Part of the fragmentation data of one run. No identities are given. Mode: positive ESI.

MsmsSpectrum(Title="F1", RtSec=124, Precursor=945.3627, mz_values=[160.0427, 350.1159, 462.2659, 480.2756, 191.0816, 161.0453, 463.2709, 498.2879, 351.1193, 337.2514, 481.2805, 162.0383, 352.1173, 114.0376, 464.2664, 516.2927, 192.0825, 338.2539], intensity_values=[1000, 456, 334, 161, 135, 96, 94, 88, 70, 62, 44, 40, 37, 33, 33, 25, 21, 20])

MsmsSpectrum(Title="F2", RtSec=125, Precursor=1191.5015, mz_values=[462.2667, 480.2771, 498.2873, 463.2698, 481.2792, 499.2890, 1013.5776, 516.2972, 1031.5874, 337.2521, 1111.5452, 464.2664, 1014.5806, 1032.5890, 482.2754, 500.2874, 1112.5441, 1015.5779, 338.2561, 517.3013, 1093.5328, 1033.5887, 995.5672, 1094.5403, 1113.5481], intensity_values=[1000, 592, 577, 260, 185, 145, 124, 121, 115, 111, 81, 75, 74, 69, 51, 48, 45, 44, 39, 34, 31, 29, 24, 21, 21])

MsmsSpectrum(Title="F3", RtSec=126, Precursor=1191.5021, mz_values=[462.2664, 480.2774, 498.2863, 463.2690, 481.2792, 499.2900, 516.2975, 1013.5743, 337.2522, 1031.5867, 1014.5759, 1111.5428, 482.2760, 464.2676, 1032.5896, 500.2849, 517.3023, 1112.5486, 1033.5829, 1015.5818, 1093.5354, 338.2533, 465.2669, 995.5659, 1113.5459, 319.2400], intensity_values=[1000, 853, 585, 283, 225, 195, 134, 124, 118, 117, 70, 60, 59, 57, 54, 46, 37, 35, 30, 28, 26, 26, 24, 23, 21, 21])

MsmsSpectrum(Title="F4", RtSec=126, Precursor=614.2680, mz_values=[462.2660, 337.2519, 463.2693, 480.2753, 319.2407, 227.1424, 338.2549, 126.0209, 208.0635, 199.1479, 464.2685, 209.1319, 241.1958, 213.1617, 498.2867, 227.1800, 481.2791, 159.1171, 148.0036, 320.2441, 248.0958, 187.1145, 352.1553, 309.2577, 243.1733, 324.1366, 185.1321, 251.1828, 255.2081, 337.1803, 354.1752, 339.2585, 482.2788, 355.2626, 499.2948, 147.1177], intensity_values=[1000, 467, 331, 210, 161, 143, 133, 116, 100, 83, 71, 69, 64, 61, 55, 51, 51, 45, 40, 38, 36, 33, 31, 30, 30, 29, 29, 27, 25, 24, 24, 22, 22, 22, 22, 22])

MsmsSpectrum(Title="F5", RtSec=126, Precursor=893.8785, mz_values=[462.2653, 480.2758, 337.2514, 463.2713, 498.2925, 481.2799, 126.0224, 476.2420, 464.2632, 338.2537, 209.1333, 319.2412, 494.2525, 499.2955, 161.1381, 351.2460, 197.1309, 227.1795, 227.1450, 482.2768, 295.2027, 350.1122, 355.2561, 199.1442, 213.1195, 324.1380, 352.2328, 514.2004, 246.1249, 460.2458, 480.2123, 159.1147, 381.1053, 420.2251, 462.1977, 189.1653], intensity_values=[1000, 688, 619, 375, 255, 209, 168, 139, 135, 124, 119, 118, 104, 100, 92, 92, 85, 80, 79, 77, 75, 75, 72, 70, 70, 69, 67, 64, 63, 62, 62, 60, 58, 58, 58, 57])

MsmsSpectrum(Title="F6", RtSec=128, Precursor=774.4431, mz_values=[480.2772, 462.2661, 126.0217, 481.2798, 337.2524, 355.2625, 463.2689, 498.2872, 482.2778, 338.2552, 319.2419, 208.0633, 161.1322, 356.2664, 464.2666, 159.1163, 450.2664, 499.2908, 476.2449, 209.1325, 147.1167, 175.1483, 314.1416, 213.1635, 185.1319, 199.1483, 173.1321], intensity_values=[1000, 503, 457, 279, 241, 175, 154, 107, 88, 65, 63, 54, 54, 50, 45, 41, 36, 34, 23, 22, 22, 21, 21, 21, 21, 21, 21])

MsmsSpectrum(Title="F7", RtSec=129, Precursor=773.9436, mz_values=[480.2766, 462.2657, 126.0219, 481.2793, 337.2514, 355.2620, 463.2696, 498.2852, 482.2781, 319.2404, 338.2552, 464.2665, 208.0637, 161.1332, 450.2659, 356.2659, 159.1164, 314.1417, 499.2885, 199.1471, 373.2740, 213.1630, 300.1257, 128.0174, 173.1305, 309.2555, 288.1245, 147.1161], intensity_values=[1000, 492, 439, 266, 217, 171, 150, 112, 85, 67, 60, 52, 51, 49, 44, 43, 43, 40, 29, 26, 25, 24, 22, 22, 22, 22, 20, 20])

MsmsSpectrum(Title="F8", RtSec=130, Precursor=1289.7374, mz_values=[480.2774, 481.2795, 462.2655, 498.2875, 1031.5851, 1032.5920, 482.2783, 126.0210, 516.2983, 463.2711, 499.2900, 1033.5935, 337.2525, 355.2635, 1034.5927, 500.2885, 517.2975, 483.2749], intensity_values=[1000, 298, 268, 242, 199, 132, 114, 83, 73, 71, 69, 62, 35, 35, 29, 27, 24, 22])

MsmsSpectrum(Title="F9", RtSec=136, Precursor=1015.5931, mz_values=[462.2660, 480.2760, 463.2692, 498.2867, 337.2526, 481.2837, 464.2731, 516.2957, 338.2527, 499.2932, 482.2812, 319.2381, 208.0649, 227.1417, 517.3007, 126.0188, 500.2925, 483.2768, 465.2707, 434.3262, 512.1898], intensity_values=[1000, 414, 277, 228, 153, 133, 109, 82, 73, 61, 49, 44, 37, 36, 36, 29, 25, 22, 22, 21, 20])

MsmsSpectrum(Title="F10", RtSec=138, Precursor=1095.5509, mz_values=[462.2666, 480.2764, 498.2854, 463.2696, 464.2767, 337.2514, 481.2778, 516.2962, 360.1878, 499.2883, 465.2803, 496.2736, 500.2943, 517.2971, 997.5850, 841.9472, 319.2413, 478.2552, 841.4551, 491.2794, 337.1922, 1095.5511, 126.0219, 497.2719, 1015.5876, 136.0775, 320.2503, 484.2794, 247.1051, 482.2863, 321.2605, 1018.5958, 199.1553, 466.2810, 504.2725, 338.2507], intensity_values=[1000, 575, 408, 385, 208, 186, 180, 144, 117, 95, 88, 82, 81, 69, 67, 56, 49, 45, 44, 42, 38, 37, 36, 36, 36, 35, 35, 34, 33, 33, 32, 32, 31, 31, 29, 28])

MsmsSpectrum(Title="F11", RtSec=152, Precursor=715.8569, mz_values=[120.0794, 173.1287, 132.1017, 189.1237, 205.0961, 201.1214, 143.1166, 104.0512, 165.0889, 247.0741, 177.1022, 174.1303, 371.1764, 378.1098, 484.2496, 353.2190, 314.2010, 284.1941, 548.2217, 371.2256, 229.1409, 273.1610, 389.1780, 160.0392, 461.2679, 435.1344, 171.1127, 189.0629, 463.1659, 235.1034, 348.2016, 475.1664, 168.0256, 202.1176, 409.1305, 155.1198], intensity_values=[1000, 946, 482, 327, 310, 305, 282, 256, 215, 196, 191, 181, 178, 161, 157, 155, 153, 140, 138, 131, 129, 129, 123, 116, 114, 112, 107, 107, 107, 105, 103, 101, 97, 97, 97, 95])

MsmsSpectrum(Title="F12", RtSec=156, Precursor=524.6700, mz_values=[160.0428, 106.0642, 114.0369, 333.0899, 259.0714, 201.0657, 213.0647, 217.0646, 173.0691, 334.0921, 208.1068, 163.0853, 191.0829, 241.0636, 165.0921, 146.0596, 202.0680, 174.0577, 161.0440, 336.1326, 185.0700, 260.0753, 214.0702, 115.0380, 287.0861, 251.1172, 200.0366, 203.0812, 142.0337, 192.0865, 248.1017, 162.0386, 218.0902, 265.1262, 279.1119, 438.1737], intensity_values=[1000, 369, 314, 309, 268, 250, 122, 122, 118, 113, 91, 86, 84, 84, 71, 70, 53, 53, 49, 48, 45, 43, 43, 41, 39, 38, 37, 37, 36, 36, 36, 36, 35, 35, 34, 33])

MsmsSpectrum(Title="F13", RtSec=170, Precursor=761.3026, mz_values=[475.1703, 184.0735, 299.1395, 476.1732, 241.1343, 457.1623, 300.1415, 185.0779, 301.1527, 242.1405, 477.1782, 124.9995, 458.1570, 283.1412, 281.1341, 287.1405, 297.1153, 341.1506], intensity_values=[1000, 881, 442, 315, 101, 82, 78, 61, 52, 49, 47, 38, 27, 27, 24, 20, 20, 20])

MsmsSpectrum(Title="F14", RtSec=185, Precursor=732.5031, mz_values=[318.2990, 184.0742, 319.3034, 300.2892, 282.2772, 320.3041, 283.2820, 270.2789, 185.0733, 252.2683, 301.2888, 468.3108, 265.2625], intensity_values=[1000, 571, 294, 270, 180, 61, 53, 35, 28, 27, 26, 22, 21])

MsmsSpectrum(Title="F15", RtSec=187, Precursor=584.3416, mz_values=[299.1393, 165.0898, 300.1400, 546.3523, 281.1297, 558.0142, 213.0968, 271.1469, 453.2736, 184.0740, 286.1313, 525.2568, 295.1532, 455.2816, 551.2396, 159.0822, 143.0797, 187.1191, 205.0224, 471.2360, 213.1296, 227.1185, 488.2967, 427.2125, 251.1177, 412.3738, 175.0727, 553.2502, 151.0728, 201.0371, 223.9962, 504.2863, 217.2054, 298.1303, 225.1011, 124.0118], intensity_values=[1000, 689, 260, 113, 111, 103, 91, 91, 90, 83, 82, 82, 80, 78, 75, 74, 70, 69, 69, 69, 67, 67, 67, 65, 64, 64, 62, 62, 60, 60, 59, 59, 57, 57, 56, 54])

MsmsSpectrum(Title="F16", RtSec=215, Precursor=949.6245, mz_values=[496.3383, 184.0739, 497.3428, 104.1061, 478.3281, 498.3441, 185.0762], intensity_values=[1000, 399, 269, 152, 68, 50, 34])

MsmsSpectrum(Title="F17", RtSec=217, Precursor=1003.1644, mz_values=[496.3396, 518.3218, 104.1067, 184.0737, 497.3422, 459.2479, 519.3257, 991.6693, 992.6741, 460.2498, 478.3295, 510.3528, 498.3468, 520.3288, 993.6765, 599.4346, 508.3355, 479.3316, 105.1110], intensity_values=[1000, 780, 407, 308, 293, 251, 212, 189, 86, 84, 70, 53, 53, 36, 33, 27, 26, 23, 21])

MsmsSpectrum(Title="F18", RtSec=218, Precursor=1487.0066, mz_values=[496.3409, 991.6722, 992.6766, 497.3434, 104.1067, 184.0742, 993.6789, 498.3454, 478.3290, 599.4405], intensity_values=[1000, 542, 274, 234, 88, 83, 77, 39, 33, 29])

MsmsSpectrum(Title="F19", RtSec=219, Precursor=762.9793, mz_values=[184.0738, 104.1069, 459.2480, 518.3259, 515.3111, 478.3276, 515.8170, 762.9855, 185.0782, 313.2711, 105.1113, 496.3383, 240.0998, 86.0979, 485.7788, 479.3300, 124.9992, 516.3101, 519.3212, 181.0277, 760.5847, 186.0801, 460.2531, 486.2773, 350.1786, 614.2516, 515.7458, 478.2664, 327.2950, 146.9820, 314.2787, 517.3179, 254.9988, 497.3450, 534.2922], intensity_values=[1000, 667, 245, 193, 140, 125, 118, 95, 87, 82, 67, 54, 47, 46, 45, 44, 41, 40, 36, 32, 28, 27, 27, 26, 25, 25, 24, 23, 22, 21, 21, 21, 21, 20, 20])

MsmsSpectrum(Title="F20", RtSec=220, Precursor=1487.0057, mz_values=[496.3389, 991.6701, 497.3433, 992.6761, 184.0733, 104.1067, 993.6804, 498.3467, 478.3294, 518.3253, 510.3508, 105.1108, 994.6856, 599.4369], intensity_values=[1000, 397, 259, 254, 154, 99, 78, 43, 33, 32, 31, 26, 23, 21])

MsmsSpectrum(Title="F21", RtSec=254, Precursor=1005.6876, mz_values=[184.0739, 524.3694, 525.3743, 104.1069, 185.0775, 506.3575, 526.3770, 482.3227, 526.2856, 341.3045], intensity_values=[1000, 821, 221, 123, 58, 48, 44, 44, 36, 32])

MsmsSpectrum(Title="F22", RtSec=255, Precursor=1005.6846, mz_values=[524.3708, 184.0730, 525.3719, 104.1066, 526.3752, 506.3609, 341.3033, 507.3586, 185.0744], intensity_values=[1000, 568, 280, 87, 52, 48, 39, 24, 21])

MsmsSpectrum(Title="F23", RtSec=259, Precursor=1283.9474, mz_values=[184.0738, 524.3702, 760.5842, 761.5892, 525.3731, 1283.9525, 546.3517, 104.1062, 185.0760, 526.3723, 762.5899, 758.5670, 487.2701, 506.3629, 756.5439, 757.5524, 763.5963], intensity_values=[1000, 421, 237, 132, 118, 113, 75, 72, 46, 38, 36, 36, 29, 27, 23, 23, 22])

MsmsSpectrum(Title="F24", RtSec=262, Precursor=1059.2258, mz_values=[524.3694, 546.3527, 525.3726, 184.0729, 104.1066, 487.2782, 547.3600, 1047.7351, 488.2793, 1048.7456, 538.3875, 526.3755, 548.3587, 105.1119, 536.3693, 506.3595, 507.3715, 627.4677, 86.0985, 546.2236, 341.3062, 200.1363, 487.1712, 508.3648, 1050.7675, 1049.7256, 86.0236, 240.1080, 299.3593, 488.1810, 258.1143, 525.2135, 539.3757, 146.9792, 548.3062, 549.3517], intensity_values=[1000, 841, 546, 464, 452, 380, 362, 234, 115, 97, 90, 87, 86, 72, 68, 63, 55, 41, 40, 40, 38, 33, 33, 33, 31, 30, 29, 29, 28, 28, 28, 27, 27, 26, 26, 26])

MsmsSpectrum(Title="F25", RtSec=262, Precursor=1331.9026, mz_values=[546.3518, 547.3575, 104.1073, 1069.7107, 1070.7219, 487.2798, 524.3684, 184.0739, 548.3563, 488.2845, 538.3801, 525.3733, 806.5685, 1071.7173, 807.5698, 204.0848, 627.4699, 186.0769, 628.4727, 1069.5691, 105.1077, 782.5674, 1329.9189, 1066.7264, 550.3529, 86.0961, 546.2050, 549.3614, 146.9826, 546.1524, 366.1384, 808.5755, 506.3607, 525.3029, 1069.2089], intensity_values=[1000, 290, 255, 231, 198, 170, 134, 108, 94, 79, 68, 61, 53, 53, 49, 45, 42, 37, 33, 33, 29, 29, 29, 28, 27, 25, 25, 24, 23, 23, 23, 23, 22, 21, 21])

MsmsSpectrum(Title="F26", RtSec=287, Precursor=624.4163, mz_values=[622.0289, 165.0913, 540.0057, 477.9902, 475.9946, 455.9870, 558.0168, 166.0942, 393.9708, 415.9711, 331.9547, 413.9742], intensity_values=[1000, 387, 149, 60, 48, 44, 42, 42, 33, 29, 28, 23])

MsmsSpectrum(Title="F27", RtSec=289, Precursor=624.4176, mz_values=[622.0281, 165.0915, 540.0059, 477.9895, 166.0948, 558.0178, 393.9727, 455.9868, 475.9937, 351.9615, 413.9760, 541.0121, 331.9518, 415.9724], intensity_values=[1000, 440, 190, 73, 66, 59, 43, 41, 34, 30, 28, 26, 24, 23])

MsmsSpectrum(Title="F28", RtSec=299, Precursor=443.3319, mz_values=[443.3340, 165.0914, 150.0564, 203.0116, 261.1385, 401.3922, 351.1644, 437.2442, 356.3105, 441.2123, 149.1344], intensity_values=[1000, 177, 76, 65, 65, 63, 60, 60, 56, 47, 41])

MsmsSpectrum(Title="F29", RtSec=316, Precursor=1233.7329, mz_values=[366.1381, 204.0877, 186.0763, 184.0733, 367.1404, 544.4910, 783.5918, 205.0899, 126.0541, 138.0568, 146.9865, 768.5424, 168.0677, 782.5558, 784.5433, 806.5616, 756.5361, 526.4748, 723.5005, 206.0790, 760.5913, 169.0666, 544.4421, 99.0398, 144.0656, 84.0440, 85.8777, 270.2878, 187.0751, 330.1235, 754.5424, 205.0628, 368.1417, 367.0985, 579.5062, 807.5739], intensity_values=[1000, 630, 364, 125, 111, 101, 96, 94, 80, 75, 75, 67, 59, 58, 57, 57, 53, 49, 46, 45, 45, 42, 42, 41, 41, 40, 40, 40, 38, 37, 34, 30, 29, 28, 28, 28])

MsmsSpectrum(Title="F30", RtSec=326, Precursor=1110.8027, mz_values=[782.5654, 146.9819, 783.5681, 723.4921, 599.4998, 780.5506, 724.4946, 784.5700, 184.0703, 577.5125, 781.5536, 146.9581, 600.5067, 575.4982, 721.4786, 164.9922, 82.0713, 598.4907, 722.4843, 780.4593, 785.5839, 578.5192, 725.5070, 768.5335, 520.5219, 152.0439, 597.4792, 828.5554, 146.9401, 724.3678, 167.0360, 148.9900, 576.5028, 576.8280, 577.5791, 579.5165], intensity_values=[1000, 519, 416, 290, 173, 159, 97, 90, 76, 73, 70, 70, 68, 65, 60, 56, 45, 45, 44, 44, 43, 37, 37, 37, 37, 36, 36, 36, 32, 30, 29, 29, 29, 29, 29, 29])

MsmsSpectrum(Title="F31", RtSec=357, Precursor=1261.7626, mz_values=[366.1393, 204.0871, 186.0762, 367.1411, 205.0897, 572.5244, 126.0531, 144.0669, 168.0650, 138.0571, 187.0789, 573.5294, 368.1430, 184.0753, 206.0899, 366.0569, 554.5072], intensity_values=[1000, 724, 391, 138, 90, 73, 62, 62, 56, 42, 34, 33, 31, 30, 26, 26, 21])

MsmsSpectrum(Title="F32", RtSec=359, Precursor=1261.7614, mz_values=[366.1394, 204.0873, 186.0769, 367.1425, 144.0659, 205.0898, 572.5217, 126.0547, 168.0658, 138.0548, 187.0811, 368.1434, 554.5112, 555.5142], intensity_values=[1000, 710, 388, 191, 98, 78, 66, 56, 43, 41, 37, 32, 25, 23])

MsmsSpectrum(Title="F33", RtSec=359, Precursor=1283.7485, mz_values=[1283.7452, 366.1416, 204.0871, 205.0882, 184.0737, 782.5714, 367.1436, 828.5647, 572.5331, 186.0789, 899.5484, 251.1842, 988.2112, 314.2382, 126.0572, 594.2953, 724.5133, 971.6605, 306.0008, 781.5539, 768.5286, 780.5494, 366.0887, 571.4795, 138.0546, 760.5900, 782.4371, 782.5223, 919.6182], intensity_values=[1000, 369, 247, 213, 184, 135, 120, 120, 96, 94, 91, 88, 88, 86, 83, 83, 83, 83, 81, 81, 78, 75, 73, 73, 68, 57, 52, 52, 52])

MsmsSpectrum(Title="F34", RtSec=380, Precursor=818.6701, mz_values=[184.0727, 282.2782, 638.6058, 264.2691, 283.2816, 639.6143, 146.9824, 620.5830, 656.6110, 265.2387, 300.2898, 164.9922, 481.2994, 252.2658, 621.5912, 757.4830, 96.0893, 185.0788, 657.6268, 188.1127, 462.2729, 371.3286, 480.2719, 314.1429, 615.5445, 637.6256, 270.2977, 318.2968, 621.5439, 87.0443, 385.2599, 426.3409, 478.3288, 93.0701, 186.0807, 198.0889], intensity_values=[1000, 437, 381, 167, 141, 141, 105, 100, 99, 97, 87, 77, 69, 65, 61, 61, 60, 60, 59, 55, 55, 53, 53, 52, 52, 52, 51, 51, 51, 49, 47, 47, 45, 44, 44, 44])

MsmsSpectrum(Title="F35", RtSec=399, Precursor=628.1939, mz_values=[355.0699, 299.0612, 225.0433, 223.0631, 285.0086, 359.0266, 356.0692, 303.0215, 224.0636, 357.0660, 286.0099, 300.0602, 167.0565, 429.0812, 266.9965, 301.0588, 281.0509, 360.0291, 371.1003, 287.0074, 341.0192, 361.0252, 268.9840, 227.0446, 207.0306, 373.0813, 374.0862, 304.0212, 305.0179, 331.1107, 430.0967, 149.0456, 226.0179, 268.0009, 270.9734, 445.1254], intensity_values=[1000, 855, 520, 490, 440, 297, 279, 206, 196, 183, 166, 161, 155, 155, 141, 129, 117, 110, 110, 104, 104, 85, 78, 77, 76, 75, 71, 68, 68, 57, 56, 54, 51, 51, 51, 48])

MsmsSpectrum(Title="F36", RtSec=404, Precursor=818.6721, mz_values=[184.0738, 638.6110, 282.2827, 639.6122, 283.2832, 300.2895, 356.3560, 656.6044, 265.2519, 264.2695, 185.0720, 636.6311, 816.5525, 695.4576, 177.1237, 626.4238, 638.5272, 104.1092, 109.0991, 467.2532, 611.4627, 620.3981, 654.5088, 637.6469, 640.6084, 673.3189, 111.1134, 289.1869, 689.9244, 792.5156, 620.5971, 636.4999, 655.6382, 268.8331, 425.0059, 745.4824], intensity_values=[1000, 516, 444, 241, 221, 171, 160, 146, 144, 133, 126, 113, 101, 99, 95, 92, 92, 90, 88, 88, 88, 88, 88, 83, 83, 83, 81, 81, 79, 79, 77, 77, 77, 74, 74, 74])

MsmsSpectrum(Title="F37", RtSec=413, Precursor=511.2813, mz_values=[142.9388, 144.9376, 88.0449, 142.8894, 190.1723, 254.2328, 183.1396, 118.0144, 283.2711, 219.1411, 274.2836, 335.7975, 307.0893, 508.4857], intensity_values=[1000, 122, 103, 69, 64, 64, 62, 58, 58, 56, 54, 54, 49, 36])

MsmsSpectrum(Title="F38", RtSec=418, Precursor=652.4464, mz_values=[218.1539, 435.2990, 436.3037, 219.1582, 437.3085, 258.1826, 436.2441, 264.8442, 178.1197, 190.1196, 176.1089, 220.1587, 649.7944], intensity_values=[1000, 673, 211, 123, 67, 39, 37, 33, 30, 25, 24, 22, 22])

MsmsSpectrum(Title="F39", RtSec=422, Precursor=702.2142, mz_values=[355.0694, 359.0290, 299.0602, 223.0628, 184.0733, 356.0709, 357.0675, 429.0858, 285.0095, 371.1002, 360.0290, 341.0196, 224.0652, 225.0422, 372.1035, 281.0502, 361.0231, 373.0759, 267.0019, 227.0428, 300.0641, 297.0783, 430.0883, 301.0581, 149.0448, 250.2522, 282.0556, 303.0219, 304.0225, 431.0817, 362.0409, 268.9829, 374.0862, 358.0604, 167.0545, 238.2555], intensity_values=[1000, 536, 449, 394, 362, 340, 237, 234, 194, 172, 154, 150, 148, 147, 143, 124, 115, 115, 111, 105, 103, 99, 92, 91, 89, 89, 89, 87, 86, 84, 72, 69, 69, 68, 67, 66])

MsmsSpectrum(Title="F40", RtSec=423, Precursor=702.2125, mz_values=[355.0693, 299.0623, 359.0269, 285.0083, 356.0699, 223.0646, 225.0434, 371.1000, 429.0888, 167.0557, 360.0290, 373.0801, 357.0718, 341.0177, 361.0271, 301.0581, 303.0200, 184.0730, 281.0519, 358.0672, 297.0812, 300.0621, 286.0123, 224.0665, 267.0005, 431.0859, 268.9806, 430.0877, 445.1226, 700.4936, 227.0256, 372.1010, 446.1188, 168.0576, 287.0009, 343.0067], intensity_values=[1000, 538, 407, 346, 318, 316, 247, 217, 200, 191, 180, 174, 171, 168, 147, 135, 134, 113, 110, 109, 105, 100, 89, 87, 82, 77, 74, 72, 63, 61, 53, 52, 51, 49, 48, 46])

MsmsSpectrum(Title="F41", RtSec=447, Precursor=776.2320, mz_values=[355.0702, 299.0637, 356.0720, 359.0277, 223.0628, 371.1028, 225.0424, 167.0554, 360.0289, 281.0524, 301.0561, 285.0080, 184.0749, 239.0958, 357.0672, 429.0852, 373.0812, 341.0162, 430.0898, 297.0825, 372.1039, 300.0631, 224.0662, 304.0181, 361.0248, 303.0210, 146.9842, 226.0473, 415.0344, 375.0797, 503.1056, 374.0762, 298.0823, 266.9995, 268.9756, 362.0246], intensity_values=[1000, 793, 506, 480, 456, 258, 225, 202, 194, 180, 180, 179, 177, 175, 171, 167, 162, 159, 141, 135, 135, 118, 106, 97, 95, 93, 92, 92, 88, 82, 80, 78, 74, 66, 64, 64])

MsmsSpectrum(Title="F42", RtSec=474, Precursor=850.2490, mz_values=[355.0691, 299.0619, 359.0316, 373.0841, 371.1014, 225.0450, 429.0851, 356.0730, 167.0547, 303.0221, 281.0524, 223.0639, 341.0248, 300.0686, 430.0863, 361.0244, 372.0977, 339.0341, 357.0619, 358.0439, 359.1131, 285.0119, 342.0135, 415.0358, 268.9798, 447.1018, 297.0791, 301.0603, 343.0080, 446.1180, 165.0833, 284.9155, 239.1021, 445.1147, 224.0687, 295.1059], intensity_values=[1000, 556, 444, 310, 246, 228, 228, 226, 210, 198, 192, 176, 152, 126, 126, 122, 120, 112, 110, 110, 108, 106, 106, 104, 100, 100, 94, 86, 86, 86, 82, 80, 76, 76, 74, 74])

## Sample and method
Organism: Mus musculus
MS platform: impact
Sample: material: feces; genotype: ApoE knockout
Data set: ApoE-Knockout Mice Hypoxia Antibiotics
